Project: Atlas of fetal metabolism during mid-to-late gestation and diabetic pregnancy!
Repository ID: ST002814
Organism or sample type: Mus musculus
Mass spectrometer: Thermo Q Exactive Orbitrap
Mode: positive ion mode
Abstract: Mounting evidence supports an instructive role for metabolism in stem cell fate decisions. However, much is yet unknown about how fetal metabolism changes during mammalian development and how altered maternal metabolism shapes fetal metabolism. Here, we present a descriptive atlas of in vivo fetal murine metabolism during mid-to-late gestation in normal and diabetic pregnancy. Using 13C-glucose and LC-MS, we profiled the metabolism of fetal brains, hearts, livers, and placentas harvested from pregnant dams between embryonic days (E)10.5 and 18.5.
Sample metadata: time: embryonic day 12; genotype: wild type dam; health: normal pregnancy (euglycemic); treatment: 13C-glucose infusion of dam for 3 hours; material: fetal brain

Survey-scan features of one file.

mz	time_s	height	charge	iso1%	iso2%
147.0757	165	5.7e4	-	-	-
212.0833	165	5.5e4	-	-	-
172.1517	165	4.0e4	-	-	-
164.0661	165	3.9e4	-	-	-
903.5744	165	3.4e4	-	-	-
266.1374	165	2.9e4	-	-	-
72.7026	165	2.7e4	-	-	-
434.1934	165	2.5e4	-	-	-
146.0263	168	1.1e5	-	-	-
190.0490	168	4.6e4	-	-	-
246.1323	168	4.1e4	-	-	-
188.1554	168	3.0e4	-	-	-
148.0961	168	2.9e4	-	-	-
767.5364	168	2.7e4	-	-	-
188.0910	171	7.2e4	-	-	-
124.0389	171	4.9e4	-	-	-
830.5641	171	3.8e4	-	-	-
304.2982	171	3.7e4	-	-	-
509.2764	171	2.7e4	-	-	-
813.5421	171	2.7e4	-	-	-
591.3607	171	2.7e4	-	-	-
487.2949	171	2.5e4	-	-	-
231.1327	171	2.5e4	-	-	-
382.2991	171	2.5e4	-	-	-
279.1327	171	2.2e4	-	-	-
150.0542	174	6.6e4	-	-	-
282.2380	174	4.7e4	-	-	-
139.0747	174	4.3e4	-	-	-
650.4357	174	3.2e4	-	-	-
203.1017	174	2.9e4	-	-	-
245.1484	177	7.0e4	-	-	-
212.1042	177	5.2e4	-	-	-
212.1028	177	4.7e4	-	-	-
232.1908	177	4.4e4	-	-	-
280.1369	177	4.4e4	-	-	-
435.2928	177	3.8e4	-	-	-
353.2644	177	3.2e4	-	-	-
326.3232	177	2.7e4	-	-	-
260.1588	177	2.3e4	-	-	-
288.1790	177	2.2e4	-	-	-
